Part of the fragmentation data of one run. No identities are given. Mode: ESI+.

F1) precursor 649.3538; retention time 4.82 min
{"masses": [111.043, 155.070, 217.107, 333.205, 335.219, 336.220, 337.103, 338.109, 365.144, 467.225], "heights": [184, 150, 128, 89, 641, 117, 1000, 114, 100, 128]}

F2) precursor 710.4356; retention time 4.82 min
{"masses": [111.045, 127.074, 155.070, 173.078, 217.108, 365.135, 366.141, 693.330, 694.336, 706.266], "heights": [142, 197, 976, 215, 218, 651, 201, 1000, 432, 100]}

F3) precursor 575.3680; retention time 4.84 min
{"masses": [199.099, 227.127, 261.109, 337.104, 338.109, 365.138, 387.202, 401.214, 415.231, 557.297], "heights": [194, 606, 381, 1000, 189, 283, 333, 262, 381, 375]}

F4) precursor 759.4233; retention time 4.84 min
{"masses": [91.056, 114.106, 136.086, 155.074, 161.056, 255.089, 295.168, 608.349, 756.306, 756.403], "heights": [388, 403, 373, 373, 388, 373, 403, 463, 1000, 925]}

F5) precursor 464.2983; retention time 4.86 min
{"masses": [103.054, 105.069, 119.086, 147.117, 148.120, 207.138, 225.146, 327.181, 387.201, 388.205], "heights": [143, 242, 213, 1000, 198, 382, 219, 192, 574, 187]}

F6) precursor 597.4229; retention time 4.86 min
{"masses": [165.068, 238.076, 299.166, 305.110, 401.243, 413.212, 439.240, 583.354, 595.297, 595.355], "heights": [725, 725, 750, 800, 975, 1000, 850, 825, 850, 900]}

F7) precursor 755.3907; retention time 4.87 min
{"masses": [129.069, 131.085, 141.064, 143.084, 167.087, 195.118, 335.162, 365.142, 455.203, 753.412], "heights": [701, 612, 746, 582, 731, 1000, 612, 656, 821, 626]}

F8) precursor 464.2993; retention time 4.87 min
{"masses": [105.067, 147.115, 148.119, 207.138, 209.157, 245.069, 327.178, 387.203, 388.203, 464.293], "heights": [267, 1000, 203, 179, 130, 137, 140, 260, 193, 126]}

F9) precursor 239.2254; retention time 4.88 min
{"masses": [105.032, 106.037, 117.092, 127.075, 133.098, 155.105, 163.075, 164.078, 211.202, 221.186], "heights": [638, 106, 156, 114, 75, 75, 1000, 109, 125, 109]}

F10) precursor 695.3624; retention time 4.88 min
{"masses": [105.069, 131.090, 169.101, 297.115, 350.124, 395.320, 453.238, 455.195, 474.228, 537.034], "heights": [565, 587, 1000, 761, 630, 565, 826, 782, 587, 608]}

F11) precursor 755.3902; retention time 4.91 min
{"masses": [95.051, 117.070, 129.065, 131.088, 157.098, 169.101, 193.098, 195.116, 253.156, 455.203], "heights": [440, 376, 450, 395, 413, 450, 596, 1000, 367, 651]}

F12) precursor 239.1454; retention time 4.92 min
{"masses": [105.033, 121.102, 153.095, 163.075, 164.076, 169.162, 184.093, 194.090, 211.205, 221.152], "heights": [581, 78, 91, 1000, 57, 53, 51, 57, 65, 68]}

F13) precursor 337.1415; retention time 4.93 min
{"masses": [102.050, 105.035, 107.082, 115.074, 121.067, 209.151, 211.093, 265.189, 317.234, 335.221], "heights": [158, 146, 222, 152, 152, 140, 140, 193, 170, 1000]}

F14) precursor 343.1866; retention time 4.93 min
{"masses": [105.033, 106.036, 111.116, 153.086, 163.075, 164.076, 199.125, 311.218, 325.664, 341.198], "heights": [511, 83, 63, 59, 1000, 139, 57, 83, 63, 98]}

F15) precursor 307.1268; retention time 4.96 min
{"masses": [123.080, 137.096, 159.047, 191.140, 219.165, 245.156, 249.188, 292.258, 305.167, 305.201], "heights": [846, 718, 667, 692, 692, 923, 1000, 744, 795, 975]}

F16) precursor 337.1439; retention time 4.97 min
{"masses": [126.884, 139.116, 157.082, 163.069, 247.087, 301.216, 311.050, 322.218, 326.149, 335.219], "heights": [100, 104, 185, 177, 104, 200, 135, 165, 108, 1000]}

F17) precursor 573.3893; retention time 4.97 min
{"masses": [125.096, 227.164, 261.109, 337.104, 338.106, 365.133, 385.187, 413.213, 519.337, 555.322], "heights": [147, 154, 699, 1000, 316, 401, 154, 169, 147, 180]}

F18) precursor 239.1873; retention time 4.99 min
{"masses": [92.064, 105.032, 127.110, 161.137, 163.075, 164.077, 183.045, 194.109, 221.100, 227.104], "heights": [66, 164, 54, 69, 1000, 103, 64, 56, 59, 59]}

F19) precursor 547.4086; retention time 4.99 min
{"masses": [217.143, 245.136, 337.103, 359.244, 369.227, 387.237, 388.241, 511.328, 529.339, 530.338], "heights": [242, 284, 428, 523, 413, 1000, 318, 416, 768, 260]}

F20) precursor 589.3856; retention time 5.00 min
{"masses": [213.112, 227.127, 383.205, 397.221, 401.215, 402.216, 415.232, 553.301, 554.300, 571.310], "heights": [283, 459, 309, 256, 1000, 222, 617, 508, 217, 712]}

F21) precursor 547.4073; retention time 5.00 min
{"masses": [125.096, 143.109, 155.068, 217.144, 245.136, 337.104, 359.243, 369.222, 387.239, 529.335], "heights": [243, 251, 274, 464, 243, 415, 525, 407, 1000, 685]}

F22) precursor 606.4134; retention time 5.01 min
{"masses": [213.114, 227.126, 365.136, 366.137, 383.206, 397.217, 401.216, 415.232, 553.296, 571.308], "heights": [375, 596, 332, 562, 536, 472, 885, 515, 876, 1000]}

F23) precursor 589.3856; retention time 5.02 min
{"masses": [213.112, 227.128, 383.204, 397.222, 401.217, 415.233, 553.302, 554.300, 571.310, 572.315], "heights": [268, 647, 392, 251, 1000, 387, 350, 238, 447, 238]}

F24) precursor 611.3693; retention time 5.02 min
{"masses": [155.082, 249.116, 273.082, 309.183, 329.659, 338.156, 451.162, 468.066, 481.678, 609.327], "heights": [413, 381, 381, 413, 413, 429, 413, 397, 413, 1000]}

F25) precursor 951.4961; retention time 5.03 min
{"masses": [125.054, 145.106, 226.167, 323.075, 354.206, 637.389, 702.130, 768.452, 907.397, 908.414], "heights": [565, 522, 543, 630, 587, 674, 543, 543, 1000, 739]}

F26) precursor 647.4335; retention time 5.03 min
{"masses": [155.070, 304.122, 337.104, 351.213, 365.131, 415.238, 611.377, 627.375, 631.415, 645.382], "heights": [104, 113, 1000, 104, 110, 170, 104, 137, 110, 110]}

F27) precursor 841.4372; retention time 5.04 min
{"masses": [131.086, 161.094, 221.131, 279.172, 443.170, 481.227, 483.240, 541.249, 601.258, 839.349], "heights": [667, 759, 667, 833, 741, 1000, 667, 629, 629, 814]}

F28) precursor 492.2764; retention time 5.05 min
{"masses": [105.034, 106.034, 117.091, 149.061, 150.063, 193.088, 194.089, 265.105, 341.102, 342.114], "heights": [358, 179, 321, 1000, 145, 321, 141, 173, 314, 173]}

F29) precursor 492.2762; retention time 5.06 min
{"masses": [105.032, 117.092, 149.021, 149.060, 150.066, 193.086, 211.095, 265.109, 341.101, 342.108], "heights": [242, 529, 88, 1000, 133, 451, 181, 164, 374, 229]}

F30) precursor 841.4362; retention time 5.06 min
{"masses": [129.068, 167.085, 221.133, 279.174, 339.194, 340.198, 361.179, 421.196, 481.216, 541.240], "heights": [526, 590, 547, 1000, 579, 590, 516, 579, 642, 832]}

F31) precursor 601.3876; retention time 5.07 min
{"masses": [227.131, 245.138, 261.108, 365.134, 397.224, 413.216, 414.223, 415.231, 583.313, 584.314], "heights": [274, 243, 301, 1000, 274, 599, 220, 166, 718, 378]}

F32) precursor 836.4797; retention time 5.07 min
{"masses": [117.068, 129.066, 131.083, 221.132, 225.123, 399.215, 639.297, 699.324, 700.323, 759.342], "heights": [518, 427, 600, 709, 527, 563, 545, 1000, 436, 682]}

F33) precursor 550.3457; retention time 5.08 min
{"masses": [117.069, 131.086, 173.132, 233.153, 234.160, 337.102, 413.220, 473.241, 474.242, 547.314], "heights": [139, 201, 638, 1000, 146, 251, 288, 709, 214, 142]}

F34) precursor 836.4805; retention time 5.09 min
{"masses": [119.087, 129.068, 143.085, 221.132, 279.170, 357.213, 459.240, 639.300, 699.318, 700.329], "heights": [280, 383, 269, 292, 297, 257, 366, 354, 1000, 560]}

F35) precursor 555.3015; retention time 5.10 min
{"masses": [91.054, 105.069, 117.069, 118.078, 131.085, 145.097, 227.164, 337.104, 400.238, 539.325], "heights": [686, 586, 1000, 600, 857, 657, 657, 786, 629, 829]}

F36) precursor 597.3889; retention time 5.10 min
{"masses": [123.081, 163.076, 171.103, 337.101, 371.231, 409.213, 437.197, 541.298, 583.312, 595.343], "heights": [132, 156, 115, 115, 125, 122, 108, 111, 132, 1000]}

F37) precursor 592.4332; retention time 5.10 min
{"masses": [125.096, 227.128, 369.225, 387.237, 388.238, 415.231, 539.321, 555.356, 557.333, 558.337], "heights": [338, 711, 528, 1000, 350, 992, 445, 376, 917, 388]}

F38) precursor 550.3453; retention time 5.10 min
{"masses": [131.086, 145.100, 173.132, 233.154, 234.156, 293.183, 337.103, 413.214, 473.238, 474.242], "heights": [222, 307, 611, 1000, 183, 179, 261, 276, 580, 230]}

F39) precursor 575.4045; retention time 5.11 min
{"masses": [227.128, 245.137, 261.110, 337.104, 387.238, 388.238, 399.239, 415.230, 539.320, 557.329], "heights": [1000, 316, 375, 644, 829, 243, 416, 356, 226, 536]}

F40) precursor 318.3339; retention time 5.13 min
{"masses": [131.081, 149.058, 177.088, 199.075, 280.233, 282.278, 300.290, 301.294, 311.085, 316.320], "heights": [65, 190, 67, 83, 127, 193, 248, 60, 80, 1000]}

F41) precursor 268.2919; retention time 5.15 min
{"masses": [107.086, 117.000, 125.097, 166.088, 167.123, 181.124, 249.147, 250.178, 253.209, 266.213], "heights": [397, 397, 1000, 397, 365, 381, 571, 381, 381, 413]}

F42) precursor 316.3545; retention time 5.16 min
{"masses": [91.056, 105.033, 106.088, 109.064, 127.077, 149.059, 150.063, 243.227, 269.270, 279.235], "heights": [52, 323, 73, 62, 54, 1000, 123, 67, 86, 151]}

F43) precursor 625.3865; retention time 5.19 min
{"masses": [125.097, 147.099, 211.097, 227.125, 337.104, 337.233, 338.100, 415.241, 587.332, 623.275], "heights": [176, 121, 137, 176, 1000, 182, 270, 143, 166, 166]}

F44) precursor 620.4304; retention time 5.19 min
{"masses": [227.127, 337.105, 397.221, 398.224, 415.230, 416.233, 567.317, 585.327, 586.331, 603.337], "heights": [357, 242, 266, 148, 1000, 248, 327, 601, 194, 122]}

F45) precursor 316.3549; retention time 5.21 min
{"masses": [105.033, 118.159, 149.059, 150.063, 172.102, 173.123, 174.129, 221.195, 240.025, 279.264], "heights": [165, 59, 1000, 60, 50, 46, 57, 50, 50, 48]}

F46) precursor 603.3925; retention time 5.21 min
{"masses": [242.143, 261.109, 365.134, 366.140, 397.217, 415.231, 416.226, 567.313, 585.326, 601.332], "heights": [140, 375, 1000, 191, 205, 293, 143, 242, 140, 181]}

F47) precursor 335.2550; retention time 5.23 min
{"masses": [121.976, 149.058, 150.062, 168.137, 190.138, 207.138, 221.106, 224.177, 281.088, 333.201], "heights": [246, 1000, 669, 212, 263, 212, 220, 220, 229, 525]}

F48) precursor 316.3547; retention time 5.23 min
{"masses": [105.032, 119.093, 149.059, 149.091, 150.060, 163.075, 261.229, 279.232, 281.208, 282.217], "heights": [483, 59, 1000, 67, 88, 159, 62, 67, 125, 60]}

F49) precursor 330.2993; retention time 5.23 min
{"masses": [95.085, 105.032, 149.059, 149.131, 193.160, 195.139, 277.216, 279.229, 295.223, 296.226], "heights": [90, 283, 1000, 88, 88, 85, 104, 154, 221, 92]}

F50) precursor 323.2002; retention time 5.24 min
{"masses": [105.069, 107.049, 147.080, 151.075, 196.089, 230.134, 259.167, 287.163, 321.109, 321.202], "heights": [115, 88, 104, 171, 111, 90, 115, 90, 1000, 326]}

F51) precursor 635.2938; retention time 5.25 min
{"masses": [141.090, 321.111, 321.205, 322.112, 337.107, 338.103, 353.189, 559.276, 560.282, 633.351], "heights": [75, 1000, 141, 221, 111, 81, 67, 75, 72, 83]}

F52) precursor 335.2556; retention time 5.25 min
{"masses": [99.046, 105.031, 143.005, 149.057, 150.062, 151.097, 179.109, 247.068, 301.208, 324.653], "heights": [431, 816, 369, 1000, 831, 354, 369, 369, 385, 415]}

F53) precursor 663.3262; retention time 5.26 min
{"masses": [227.124, 321.109, 322.117, 322.209, 323.117, 351.213, 365.136, 365.210, 367.143, 389.204], "heights": [84, 1000, 278, 68, 66, 74, 395, 72, 101, 74]}

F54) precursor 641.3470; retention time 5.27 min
{"masses": [107.084, 111.086, 117.071, 143.087, 145.101, 157.098, 171.117, 199.148, 581.260, 639.260], "heights": [519, 392, 405, 633, 582, 797, 582, 1000, 468, 494]}

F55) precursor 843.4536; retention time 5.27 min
{"masses": [127.077, 218.113, 239.084, 251.084, 392.227, 473.939, 617.060, 671.281, 773.354, 841.354], "heights": [795, 614, 636, 1000, 614, 636, 795, 636, 841, 864]}

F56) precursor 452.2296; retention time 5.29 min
{"masses": [111.043, 155.068, 173.079, 233.076, 251.080, 255.054, 273.065, 291.077, 361.116, 444.200], "heights": [191, 669, 169, 217, 1000, 224, 584, 257, 291, 195]}

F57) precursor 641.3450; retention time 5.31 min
{"masses": [117.068, 119.086, 128.061, 143.084, 145.099, 157.099, 183.099, 199.150, 200.148, 609.325], "heights": [750, 887, 1000, 796, 909, 796, 796, 750, 818, 750]}

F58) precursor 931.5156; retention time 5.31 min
{"masses": [131.077, 166.073, 169.100, 179.088, 365.226, 447.207, 507.234, 927.379, 928.387, 929.391], "heights": [110, 119, 157, 182, 123, 127, 174, 1000, 809, 437]}

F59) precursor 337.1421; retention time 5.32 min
{"masses": [177.093, 179.101, 199.147, 247.206, 301.105, 301.214, 311.337, 319.179, 335.174, 335.219], "heights": [199, 159, 166, 159, 159, 186, 179, 159, 166, 1000]}

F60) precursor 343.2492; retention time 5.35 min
{"masses": [105.033, 106.036, 149.059, 150.984, 163.074, 238.998, 265.013, 267.015, 283.028, 285.027], "heights": [1000, 122, 263, 128, 897, 122, 413, 202, 478, 215]}

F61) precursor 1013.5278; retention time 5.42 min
{"masses": [181.101, 225.128, 391.225, 473.230, 533.251, 593.271, 653.295, 713.316, 773.343, 833.353], "heights": [772, 835, 823, 899, 747, 1000, 874, 924, 987, 734]}

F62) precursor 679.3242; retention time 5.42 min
{"masses": [105.033, 141.118, 243.098, 337.104, 338.109, 365.136, 365.234, 366.139, 367.144, 677.386], "heights": [27, 27, 29, 522, 113, 1000, 41, 157, 63, 44]}

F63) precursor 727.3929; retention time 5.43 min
{"masses": [105.070, 121.100, 131.085, 155.083, 169.100, 225.164, 411.234, 434.085, 435.076, 488.233], "heights": [269, 280, 242, 291, 242, 423, 1000, 280, 275, 253]}

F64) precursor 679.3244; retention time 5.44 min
{"masses": [223.133, 299.170, 337.104, 338.108, 339.250, 361.231, 362.236, 365.135, 366.140, 367.145], "heights": [48, 33, 562, 140, 34, 41, 35, 1000, 310, 53]}

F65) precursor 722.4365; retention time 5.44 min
{"masses": [117.069, 129.069, 145.098, 225.162, 285.186, 345.208, 346.209, 585.295, 645.312, 646.314], "heights": [246, 208, 220, 291, 294, 617, 214, 267, 1000, 406]}

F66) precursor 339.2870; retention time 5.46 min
{"masses": [337.105], "heights": [1000]}

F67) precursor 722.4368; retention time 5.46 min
{"masses": [128.065, 169.099, 225.165, 285.184, 286.187, 345.206, 405.227, 645.311, 646.313, 647.317], "heights": [151, 144, 282, 390, 190, 960, 426, 1000, 384, 249]}

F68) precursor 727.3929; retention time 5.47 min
{"masses": [141.066, 169.102, 173.127, 197.132, 225.164, 226.164, 227.129, 257.176, 371.205, 487.226], "heights": [771, 614, 500, 657, 1000, 557, 629, 643, 528, 500]}

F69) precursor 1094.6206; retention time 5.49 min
{"masses": [145.098, 155.083, 221.132, 417.239, 679.307, 739.331, 799.346, 859.377, 919.401, 979.402], "heights": [598, 607, 538, 838, 1000, 581, 769, 726, 863, 573]}

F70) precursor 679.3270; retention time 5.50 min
{"masses": [133.105, 223.132, 337.104, 338.108, 365.136, 365.225, 366.137, 367.147, 551.099, 677.358], "heights": [38, 35, 444, 234, 1000, 37, 276, 64, 41, 43]}

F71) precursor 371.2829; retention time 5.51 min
{"masses": [111.083, 125.095, 127.110, 133.101, 149.060, 153.088, 171.102, 189.113, 227.125, 319.096], "heights": [148, 403, 912, 181, 157, 208, 963, 694, 1000, 241]}

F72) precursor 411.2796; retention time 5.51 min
{"masses": [91.018, 101.054, 179.040, 204.116, 217.101, 231.169, 376.253, 395.205, 409.192, 409.331], "heights": [605, 535, 535, 558, 558, 558, 1000, 535, 605, 535]}

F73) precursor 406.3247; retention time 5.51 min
{"masses": [105.036, 107.088, 133.097, 201.147, 226.089, 227.124, 245.139, 371.241, 372.249, 373.260], "heights": [90, 78, 78, 342, 81, 345, 404, 1000, 270, 130]}

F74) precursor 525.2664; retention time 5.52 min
{"masses": [96.092, 106.039, 131.084, 137.136, 151.112, 327.237, 360.270, 361.279, 455.353, 491.379], "heights": [379, 485, 424, 409, 364, 409, 1000, 864, 682, 409]}

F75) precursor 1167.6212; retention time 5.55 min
{"masses": [95.049, 160.094, 203.114, 219.080, 302.145, 466.253, 595.341, 810.802, 1162.550, 1164.537], "heights": [631, 478, 566, 500, 500, 500, 522, 544, 805, 1000]}

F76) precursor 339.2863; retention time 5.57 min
{"masses": [95.089, 105.034, 141.958, 163.075, 165.124, 221.118, 235.126, 250.222, 337.104, 337.230], "heights": [28, 23, 23, 47, 24, 27, 23, 24, 1000, 60]}

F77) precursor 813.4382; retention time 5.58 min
{"masses": [91.055, 131.083, 145.102, 169.098, 183.115, 251.179, 311.202, 393.204, 433.204, 733.365], "heights": [637, 726, 539, 745, 569, 1000, 519, 519, 637, 765]}

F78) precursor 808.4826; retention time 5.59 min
{"masses": [117.072, 155.071, 157.102, 196.121, 251.178, 311.193, 371.221, 431.240, 731.349, 732.351], "heights": [237, 187, 190, 217, 350, 208, 172, 466, 1000, 276]}

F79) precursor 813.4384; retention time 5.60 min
{"masses": [93.068, 131.087, 145.101, 157.104, 181.101, 251.176, 393.200, 453.231, 732.345, 811.361], "heights": [532, 683, 760, 595, 721, 937, 950, 1000, 798, 557]}

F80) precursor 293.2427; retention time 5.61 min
{"masses": [107.045, 151.111, 159.084, 159.120, 191.182, 221.118, 249.220, 259.144, 275.200, 291.190], "heights": [282, 1000, 282, 272, 388, 301, 282, 282, 340, 466]}

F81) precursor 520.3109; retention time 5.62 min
{"masses": [104.106, 105.033, 117.090, 149.024, 163.076, 221.115, 265.106, 266.105, 323.150, 369.137], "heights": [101, 426, 545, 128, 1000, 203, 203, 116, 154, 191]}

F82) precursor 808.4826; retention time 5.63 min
{"masses": [165.070, 337.103, 371.219, 431.243, 432.249, 491.278, 573.268, 731.347, 732.349, 806.469], "heights": [624, 486, 495, 578, 339, 542, 321, 1000, 413, 321]}

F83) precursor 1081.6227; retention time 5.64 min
{"masses": [111.043, 113.059, 155.070, 156.074, 173.080, 217.108, 218.107, 261.133, 389.180, 433.207], "heights": [158, 90, 1000, 93, 319, 291, 118, 65, 66, 88]}

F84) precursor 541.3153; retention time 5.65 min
{"masses": [111.044, 155.071, 173.081, 208.100, 217.106, 316.150, 389.182, 390.179, 532.252, 532.751], "heights": [337, 868, 535, 344, 1000, 561, 729, 256, 498, 480]}

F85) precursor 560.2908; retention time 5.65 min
{"masses": [155.071, 251.080, 273.065, 361.120, 430.160, 552.245, 552.751, 553.251, 558.205, 558.290], "heights": [1000, 582, 734, 655, 662, 482, 590, 482, 655, 489]}

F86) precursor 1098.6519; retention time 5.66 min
{"masses": [111.042, 155.071, 156.073, 159.079, 173.079, 199.095, 217.107, 261.138, 389.184, 433.206], "heights": [119, 1000, 101, 101, 318, 183, 479, 99, 265, 119]}

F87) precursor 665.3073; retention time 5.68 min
{"masses": [230.170, 298.132, 337.103, 338.103, 343.217, 351.121, 352.123, 353.125, 440.203, 662.360], "heights": [55, 59, 507, 70, 57, 1000, 284, 94, 61, 57]}

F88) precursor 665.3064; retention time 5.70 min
{"masses": [337.104, 338.109, 339.113, 351.119, 352.122, 353.079, 353.122, 649.353, 663.397, 663.450], "heights": [872, 206, 105, 1000, 336, 51, 89, 48, 51, 51]}

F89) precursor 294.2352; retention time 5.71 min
{"masses": [109.097, 137.096, 146.906, 154.091, 187.020, 197.118, 219.170, 249.220, 277.215, 278.116], "heights": [610, 585, 707, 659, 585, 707, 634, 1000, 634, 634]}

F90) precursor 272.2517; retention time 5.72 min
{"masses": [90.055, 95.086, 109.101, 123.114, 124.119, 165.162, 183.175, 184.177, 237.179, 254.212], "heights": [346, 346, 398, 145, 128, 153, 1000, 135, 120, 160]}

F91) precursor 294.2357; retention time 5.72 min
{"masses": [135.114, 163.079, 177.122, 184.166, 220.188, 227.961, 229.194, 259.205, 275.194, 277.214], "heights": [464, 293, 341, 293, 354, 293, 354, 451, 402, 1000]}

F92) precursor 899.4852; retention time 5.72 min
{"masses": [129.070, 145.102, 209.134, 277.193, 337.215, 479.240, 599.282, 625.294, 818.386, 849.348], "heights": [894, 635, 1000, 941, 859, 682, 800, 882, 718, 659]}

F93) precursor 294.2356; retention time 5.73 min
{"masses": [107.088, 112.038, 163.111, 194.124, 195.102, 247.203, 257.146, 275.200, 277.215, 292.195], "heights": [783, 933, 667, 567, 650, 683, 683, 650, 1000, 1000]}

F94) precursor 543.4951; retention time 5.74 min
{"masses": [233.080, 261.117, 272.223, 273.222, 275.198, 331.183, 337.105, 505.353, 507.987, 508.346], "heights": [123, 104, 1000, 276, 153, 182, 500, 104, 104, 107]}

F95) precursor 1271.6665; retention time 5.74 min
{"masses": [911.398, 1031.441, 1032.444, 1091.469, 1092.471, 1151.490, 1152.486, 1211.506, 1212.516, 1268.583], "heights": [385, 563, 385, 892, 474, 976, 638, 1000, 709, 465]}

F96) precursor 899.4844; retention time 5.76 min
{"masses": [93.070, 117.070, 143.086, 157.100, 277.197, 278.199, 337.214, 458.251, 539.264, 599.277], "heights": [889, 917, 555, 555, 680, 639, 1000, 694, 889, 958]}

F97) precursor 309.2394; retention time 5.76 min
{"masses": [125.094, 156.107, 163.046, 177.124, 193.122, 194.122, 260.978, 276.100, 291.195, 293.210], "heights": [92, 79, 82, 121, 1000, 141, 82, 105, 144, 256]}

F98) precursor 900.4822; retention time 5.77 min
{"masses": [91.052, 107.084, 123.044, 129.069, 191.102, 211.116, 277.187, 377.198, 599.282, 659.302], "heights": [667, 711, 778, 845, 733, 800, 845, 778, 1000, 911]}

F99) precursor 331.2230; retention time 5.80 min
{"masses": [79.053, 105.033, 106.038, 149.060, 150.063, 249.226, 256.077, 289.153, 295.232, 299.149], "heights": [41, 308, 44, 1000, 161, 44, 42, 113, 64, 42]}

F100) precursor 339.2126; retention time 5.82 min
{"masses": [155.142, 160.996, 209.117, 221.959, 263.131, 291.194, 296.288, 297.305, 311.667, 337.106], "heights": [31, 29, 36, 29, 30, 31, 27, 30, 30, 1000]}

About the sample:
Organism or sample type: Homo sapiens
Acquired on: maXis
Material: skin swab
Data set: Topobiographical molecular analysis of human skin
